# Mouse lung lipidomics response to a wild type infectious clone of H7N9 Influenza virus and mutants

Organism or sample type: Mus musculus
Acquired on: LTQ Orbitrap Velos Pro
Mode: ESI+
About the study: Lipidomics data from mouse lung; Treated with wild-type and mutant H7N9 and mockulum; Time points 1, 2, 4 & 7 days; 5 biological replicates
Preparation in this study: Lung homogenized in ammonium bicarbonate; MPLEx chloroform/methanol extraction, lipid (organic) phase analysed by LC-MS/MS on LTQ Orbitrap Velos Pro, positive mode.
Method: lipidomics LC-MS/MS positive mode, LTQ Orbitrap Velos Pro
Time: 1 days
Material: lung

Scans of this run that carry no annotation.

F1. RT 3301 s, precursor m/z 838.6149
184.016   100
185.005   19
186.014   4
261.972   2
653.628   26
756.588   16
778.689   7
779.744   4

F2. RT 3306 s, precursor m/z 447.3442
99.118   16
141.106   74
148.996   8
287.981   4
289.147   100
289.750   5
307.234   40
431.176   2

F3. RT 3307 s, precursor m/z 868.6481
183.939   4
497.271   5
504.505   4
564.230   6
584.421   5
627.725   8
629.542   4
683.665   100
684.688   6
685.639   4
727.290   4
756.957   6
783.754   32
808.807   8
809.647   18
810.694   53
833.842   5
850.668   30

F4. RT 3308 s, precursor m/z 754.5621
266.294   3
364.286   76
365.293   100
366.277   48
366.989   3
389.361   25
390.351   48
391.341   40
392.239   3
571.541   6
613.663   23
694.597   7
695.580   47
735.699   7
736.659   44

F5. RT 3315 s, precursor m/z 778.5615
184.003   8
294.295   2
385.262   19
386.265   33
387.284   23
388.229   3
389.341   28
390.281   65
391.456   5
392.313   72
393.295   100
394.279   49
637.633   13
734.582   4
759.606   14
760.609   44

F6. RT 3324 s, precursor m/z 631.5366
193.159   5
344.419   10
345.376   7
375.308   6
377.142   9
378.352   9
379.323   8
533.555   9
555.640   9
568.423   6
571.739   19
585.725   13
586.485   7
595.697   7
599.633   10
612.707   31
613.657   100
614.614   24

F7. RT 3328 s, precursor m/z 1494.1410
734.627   90
735.580   4
748.695   13
760.646   100
761.594   3
774.688   14
917.848   6
943.738   5
1435.239   7

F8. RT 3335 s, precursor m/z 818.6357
184.005   91
508.466   5
550.405   8
633.655   100
675.702   6
676.804   29
677.642   61
695.675   7
757.471   5
758.598   36
759.606   43
760.651   49
773.735   5
774.621   32
775.591   35
799.961   7
800.699   38
801.620   6

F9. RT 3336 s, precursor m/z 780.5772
95.085   4
104.107   12
121.100   3
124.999   3
132.101   4
135.117   2
146.981   28
184.072   100
292.299   5
293.302   5
294.305   2
389.304   16
390.307   32
391.310   21
392.282   4
575.501   9
597.481   28
721.456   5

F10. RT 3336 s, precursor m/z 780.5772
183.982   3
389.338   18
390.304   85
391.283   100
392.262   42
393.276   3
394.318   3
395.316   3
597.644   3
639.625   9
720.705   3
721.532   17
761.644   7
762.633   26

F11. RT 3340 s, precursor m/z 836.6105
184.018   100
185.039   2
650.786   3
651.609   93
652.575   4
775.662   2
776.650   22
777.708   8
778.649   11
818.755   3

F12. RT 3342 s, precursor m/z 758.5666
184.032   100
281.057   3
294.300   17
491.312   2
503.239   3
573.600   3
574.580   12
575.551   6
603.616   2
617.636   15
659.650   4
660.660   4
697.638   12
698.570   100
699.557   46
740.709   3

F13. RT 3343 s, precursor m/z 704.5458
184.072   100
185.076   8
266.284   4
267.286   4
313.273   11
314.276   16
315.278   8
339.288   49
340.292   90
341.294   59
364.260   9
365.263   14
366.266   9
686.539   3

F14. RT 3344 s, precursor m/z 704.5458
184.025   13
313.258   4
314.291   4
315.323   3
339.307   16
340.290   28
341.327   21
364.298   68
365.272   100
366.249   62
390.266   12
391.281   22
392.268   14
686.627   43

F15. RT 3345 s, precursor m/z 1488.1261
697.305   40
703.619   40
728.701   25
754.706   63
756.535   100
763.530   35
782.230   40
802.873   38
812.834   40
846.696   26
888.879   25
909.631   30
926.823   52
983.838   27
1009.581   36
1168.106   34
1188.192   26
1206.214   36

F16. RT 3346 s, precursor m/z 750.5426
184.061   56
184.994   12
186.020   4
266.319   3
361.291   17
364.289   100
365.194   7
387.311   43
390.301   74
392.443   4
609.604   13
625.613   11
626.621   38
652.687   4
690.589   3
706.589   3
707.574   12
732.623   32

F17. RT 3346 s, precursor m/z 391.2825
93.070   2
95.085   3
109.101   3
292.299   23
293.302   100
391.279   76

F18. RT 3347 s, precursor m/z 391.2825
113.061   32
149.006   100
166.982   21
261.132   18
279.156   97
292.318   36
293.353   20
373.308   12

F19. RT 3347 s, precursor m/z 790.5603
120.966   17
124.999   4
164.007   22
184.072   100
185.076   23
186.077   21
187.080   3
341.303   8
371.223   5
463.219   4
627.530   10
649.512   40

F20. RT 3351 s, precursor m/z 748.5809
184.087   100
364.317   24
385.319   11
607.688   3
705.617   5
730.714   5

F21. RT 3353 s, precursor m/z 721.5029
183.984   100
185.159   23
185.988   15
552.628   16
579.764   5
580.675   23
597.561   8
598.577   5
604.537   4
661.559   12
663.487   8
675.738   5
676.927   9
684.730   7
702.733   5
703.682   5
704.700   4
721.497   21

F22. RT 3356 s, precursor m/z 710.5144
292.299   7
440.205   4
441.208   4
495.264   11
496.267   50
497.270   56
551.326   7
552.330   56
553.333   100
608.392   22
609.395   71
665.458   18

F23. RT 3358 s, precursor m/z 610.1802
149.044   17
167.054   4
221.083   28
225.042   3
239.094   14
266.997   5
281.050   15
285.008   31
299.060   19
344.975   5
355.068   100
400.983   12
415.035   10
418.994   7
489.053   2

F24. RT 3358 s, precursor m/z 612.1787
149.044   24
221.083   32
222.084   9
223.079   13
239.094   17
281.050   14
283.047   11
285.008   27
286.008   12
287.005   22
299.060   17
300.061   8
301.058   13
355.068   62
356.069   43
357.066   100
402.981   13
417.033   13

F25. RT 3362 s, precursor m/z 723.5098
184.055   7
185.003   3
577.718   5
599.557   100
600.472   3
607.516   2
608.576   5
625.531   10
659.728   2
664.455   74
665.724   3
678.598   8
680.663   8
705.663   6
706.566   5

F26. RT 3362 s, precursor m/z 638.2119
283.254   23
284.257   7
305.306   9
309.301   27
310.238   18
311.255   23
355.098   26
429.196   16
519.109   29
537.487   6
575.527   13
581.239   100
582.261   56
592.544   18
593.513   14
619.582   35
620.549   23
621.309   20

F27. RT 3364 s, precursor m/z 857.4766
194.980   100
672.647   3
769.871   2
770.745   3
797.027   2
797.654   14
798.598   15
838.887   3
839.800   7

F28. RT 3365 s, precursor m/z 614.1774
149.044   21
151.041   12
221.083   21
222.083   10
223.080   20
283.047   15
285.008   12
286.009   12
287.005   33
301.057   22
355.068   22
356.069   25
357.066   100
358.066   49
359.063   68
402.980   10
404.978   13
419.031   11

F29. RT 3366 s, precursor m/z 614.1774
221.011   3
222.073   2
223.106   4
268.999   2
282.079   3
283.020   6
284.053   2
285.048   2
355.052   17
356.052   30
357.083   100
358.047   45
359.061   66
373.083   5
375.104   3
419.096   2
581.090   10
597.082   6

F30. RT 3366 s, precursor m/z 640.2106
193.217   25
255.233   26
282.111   28
283.318   62
289.327   76
327.215   45
342.321   22
355.245   60
357.166   30
476.556   23
519.535   22
523.472   23
564.337   21
576.712   66
594.579   49
621.700   66
622.549   98
623.454   100

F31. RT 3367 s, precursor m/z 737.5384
124.999   7
184.072   100
185.076   36
186.077   25
187.080   4

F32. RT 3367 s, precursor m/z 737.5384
184.048   100
185.009   43
186.067   28
187.159   2
295.342   4
663.692   2
664.605   5
692.752   2

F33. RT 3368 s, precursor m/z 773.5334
183.984   22
185.089   5
414.330   6
481.302   2
604.620   6
630.638   16
631.623   16
632.626   100
649.536   32
675.666   8
712.938   3
713.552   11
714.489   18
729.469   6
730.554   17
731.618   7
754.828   4
755.718   13

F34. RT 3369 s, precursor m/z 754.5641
361.296   9
362.267   16
363.289   10
364.269   7
365.269   9
366.244   5
390.337   5
391.362   4
392.314   36
393.293   57
394.298   33
613.582   100
614.224   3
695.522   4
735.682   2
736.613   20

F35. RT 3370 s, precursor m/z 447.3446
85.112   18
99.082   17
141.071   70
148.950   6
289.086   100
307.171   31
431.119   2

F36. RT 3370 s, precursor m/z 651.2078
184.067   33
341.334   47
353.177   17
377.380   20
574.537   15
587.526   11
588.653   14
591.495   15
593.532   11
594.365   20
595.386   29
605.594   34
606.667   14
615.638   11
616.562   14
632.741   59
633.569   100
634.672   14

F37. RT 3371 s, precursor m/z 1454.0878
631.531   5
718.594   57
719.693   71
720.738   64
732.652   8
733.751   10
734.672   69
735.742   100
736.699   41
748.888   9
749.758   6
750.779   19
862.357   7
918.571   7
919.956   6
1394.146   9
1395.263   7
1436.647   9

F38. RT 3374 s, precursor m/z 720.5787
183.996   100
184.969   29
185.945   12
479.402   4
480.399   5
551.614   2
579.617   14

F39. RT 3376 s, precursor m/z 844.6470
183.970   13
606.459   3
657.715   3
659.696   100
661.634   3
703.680   27
721.506   5
746.776   3
756.935   3
760.615   16
784.879   10
785.622   18
786.686   6
801.642   13
808.563   4
826.117   3
826.770   21
827.738   7

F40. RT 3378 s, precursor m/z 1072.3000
267.059   6
281.089   12
282.124   4
341.011   4
355.091   38
356.140   16
371.162   9
372.153   6
429.195   16
430.166   18
445.185   6
446.184   5
503.224   14
504.198   15
576.961   4
1022.236   5
1036.438   5
1038.197   100

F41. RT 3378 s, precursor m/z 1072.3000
250.959   3
266.968   6
281.070   19
325.053   5
340.966   22
355.021   69
371.057   13
429.044   41
445.176   13
503.073   34
519.163   4
577.133   9
798.870   3
1021.188   9
1035.105   4
1035.980   6
1036.765   29
1037.408   100

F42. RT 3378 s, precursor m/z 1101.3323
267.139   29
281.065   46
341.087   30
342.106   15
343.185   17
355.109   100
356.090   69
357.157   26
371.194   15
429.160   49
430.287   36
431.165   32
445.407   25
447.219   37
503.339   31
504.242   20
505.212   25
1039.265   41

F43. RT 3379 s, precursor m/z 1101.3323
267.004   25
267.977   10
281.071   39
282.048   13
341.022   25
342.099   10
355.062   100
356.124   59
371.185   23
372.212   11
429.189   50
430.189   34
445.276   28
446.170   15
503.221   50
504.211   28
578.199   18
1038.439   50

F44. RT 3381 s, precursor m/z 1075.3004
281.056   6
282.097   7
342.064   6
355.141   21
356.103   13
357.137   10
358.216   6
372.096   15
429.163   13
430.257   20
431.105   8
432.072   10
446.196   6
503.143   7
506.116   9
1038.499   8
1039.629   14
1040.311   100

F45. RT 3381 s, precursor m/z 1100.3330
267.039   18
281.071   36
325.002   5
327.067   4
341.113   28
355.099   100
371.201   24
415.252   5
429.141   53
445.094   21
503.142   50
519.197   4
577.204   9
799.396   3
815.315   4
1036.197   4
1037.344   28
1037.953   4

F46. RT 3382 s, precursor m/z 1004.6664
219.150   24
365.294   7
384.309   12
494.385   8
550.392   20
568.440   15
602.369   7
640.448   7
674.535   14
730.614   12
752.480   9
786.576   49
820.691   11
834.739   13
836.721   13
892.625   10
948.800   100
986.786   15

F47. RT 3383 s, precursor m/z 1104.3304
282.192   20
283.110   19
283.878   19
341.140   26
342.161   17
343.056   26
355.178   36
356.071   57
357.101   31
429.112   20
430.206   57
431.142   47
446.197   39
504.110   23
505.211   59
506.192   28
550.395   19
1041.283   100

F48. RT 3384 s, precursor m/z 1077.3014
281.086   9
283.115   6
355.076   11
356.125   14
357.070   25
358.164   11
372.076   10
373.232   6
430.134   8
431.199   15
432.248   6
447.194   7
503.218   7
505.225   7
506.138   6
1040.949   12
1041.738   25
1042.441   100

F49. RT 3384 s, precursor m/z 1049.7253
466.343   3
494.228   7
499.497   3
522.447   3
550.308   100
551.312   3
669.704   2
767.065   2
768.404   47
836.558   2
892.568   3
948.622   2
984.893   4
986.557   25
987.353   2
1004.121   13
1004.771   82

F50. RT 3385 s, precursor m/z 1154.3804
429.283   31
488.338   26
500.516   21
511.865   21
589.639   32
627.584   23
631.511   24
757.420   30
790.858   25
796.465   38
850.292   100
873.134   25
922.372   23
940.487   21
981.702   37
1038.045   23
1113.058   26
1138.218   98

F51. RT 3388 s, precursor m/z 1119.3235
283.089   33
355.336   49
478.325   32
633.169   31
684.714   34
689.448   35
777.707   32
786.719   39
795.754   29
844.576   58
900.767   40
944.758   26
950.795   30
956.834   100
971.430   25
1009.825   37
1102.017   68
1103.376   43

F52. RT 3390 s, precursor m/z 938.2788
266.913   10
281.122   16
328.318   11
341.076   20
355.227   62
371.156   10
429.115   100
445.148   16
503.224   16
577.255   13
667.346   19
756.887   11
798.907   11
872.794   9
889.219   67
893.918   9
903.291   58
920.278   13

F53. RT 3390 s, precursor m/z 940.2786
343.044   47
355.111   34
356.160   79
357.115   18
429.187   89
430.170   69
431.124   76
445.137   17
447.229   32
471.163   19
891.185   100
903.279   22
904.106   24
905.359   90
905.976   17
908.874   15
922.344   46
923.004   32

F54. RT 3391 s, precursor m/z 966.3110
251.058   5
267.056   6
281.052   17
325.037   4
341.014   23
355.131   62
356.067   4
371.197   12
429.109   100
445.217   21
503.160   8
519.194   8
887.187   5
889.232   40
903.386   23
906.190   4
948.110   18
948.844   5

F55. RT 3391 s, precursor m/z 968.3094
266.966   14
281.074   12
341.023   17
343.029   28
355.090   41
356.059   16
357.097   30
371.175   30
429.139   100
430.211   22
431.187   66
445.244   20
447.232   30
890.489   13
891.355   32
905.497   43
949.949   21
950.888   33

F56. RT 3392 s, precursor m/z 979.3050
353.041   23
465.447   25
523.820   21
565.359   19
617.451   23
711.394   31
712.091   45
777.886   20
793.870   32
797.510   43
832.790   22
834.930   38
850.753   20
887.708   21
920.008   46
943.247   26
960.941   69
961.987   100

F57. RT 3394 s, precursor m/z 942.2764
250.917   27
281.087   15
355.193   21
355.966   17
357.010   35
431.183   15
432.118   54
433.074   25
446.305   19
507.228   35
533.227   22
648.561   15
755.937   24
892.131   40
893.344   100
896.964   18
907.387   27
923.939   24

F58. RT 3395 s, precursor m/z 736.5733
124.999   3
184.072   100
185.076   25
186.077   11

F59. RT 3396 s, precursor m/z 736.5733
184.047   100
185.023   30
186.042   12
294.298   3
295.295   3

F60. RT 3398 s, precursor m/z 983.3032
355.128   69
370.138   100
501.465   48
565.622   48
624.540   67
703.650   76
807.907   59
813.721   55
834.286   52
847.677   50
870.059   85
894.924   67
896.034   48
898.358   74
925.365   96
946.727   75
949.247   61
966.019   71

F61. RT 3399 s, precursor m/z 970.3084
343.304   16
356.099   16
357.139   16
429.288   23
431.192   100
432.187   39
433.119   26
448.253   22
786.837   21
808.790   62
833.297   18
838.609   22
892.146   16
893.328   69
907.370   44
910.016   17
952.013   19
952.642   19

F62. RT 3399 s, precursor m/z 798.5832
184.036   37
185.027   6
414.287   3
655.642   7
656.684   23
657.675   100
675.667   5
738.610   13
739.594   13
755.597   48
780.718   2

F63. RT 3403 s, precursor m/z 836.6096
184.023   82
651.610   100
652.583   13
653.574   4
775.611   7
776.633   80
777.626   30
778.662   6

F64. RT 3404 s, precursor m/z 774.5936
184.010   72
185.018   10
390.281   2
391.256   3
414.384   8
415.291   3
481.290   3
633.655   4
634.604   15
651.620   16
652.572   9
677.629   11
731.565   34
732.579   100
757.663   3

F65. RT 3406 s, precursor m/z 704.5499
97.101   2
184.072   100
185.076   9
266.283   3
267.286   2
313.273   5
314.275   7
315.278   4
339.288   27
340.291   50
341.294   31
364.259   6
365.263   8
366.265   4
563.537   32

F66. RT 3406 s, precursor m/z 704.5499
184.018   5
339.286   5
340.273   7
341.287   5
364.267   17
365.261   25
366.264   15
390.272   3
391.302   4
392.301   4
563.584   100
564.261   4
686.589   12

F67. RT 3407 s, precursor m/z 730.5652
184.084   2
337.301   3
338.310   3
339.335   5
340.331   4
341.338   3
364.311   8
365.319   13
366.334   9
367.342   3
390.331   12
391.322   19
392.342   22
393.358   15
394.343   9
589.619   100
590.238   4
712.663   15

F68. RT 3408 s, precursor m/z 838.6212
184.027   100
185.003   9
652.627   4
653.616   62
654.636   3
756.587   9
761.535   3
777.665   2
778.669   20
779.672   10
791.633   7
820.774   2

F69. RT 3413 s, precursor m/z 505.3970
281.202   6
283.080   7
329.261   5
375.391   8
384.249   9
389.200   9
391.469   6
417.026   26
445.297   14
447.119   22
460.328   41
463.064   6
469.657   8
470.340   6
487.405   100
488.370   32
496.954   10
499.373   8

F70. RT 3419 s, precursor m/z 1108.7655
422.353   2
498.442   4
502.318   2
604.686   11
622.700   4
766.409   2
843.786   2
896.483   2
946.888   3
1047.884   2
1065.004   3
1089.690   3
1090.814   100
1091.880   3

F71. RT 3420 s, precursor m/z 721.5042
146.981   2
184.072   100
185.076   29
186.077   15
598.550   10

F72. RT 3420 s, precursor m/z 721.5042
184.073   100
185.054   30
186.009   14
483.563   2
580.696   5
581.658   14
598.654   48
659.729   3
663.575   6
677.622   3
679.531   3
704.774   4
705.669   7

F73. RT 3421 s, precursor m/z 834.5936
183.990   4
649.598   5
651.593   19
747.583   2
774.702   12
775.566   100
776.566   3

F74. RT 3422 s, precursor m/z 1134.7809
630.632   33
639.511   9
648.782   12
655.053   6
687.701   6
792.845   11
796.821   7
812.804   7
839.030   7
939.811   7
970.701   12
971.952   20
1074.916   11
1083.314   9
1099.777   11
1116.333   7
1116.954   100
1117.639   11
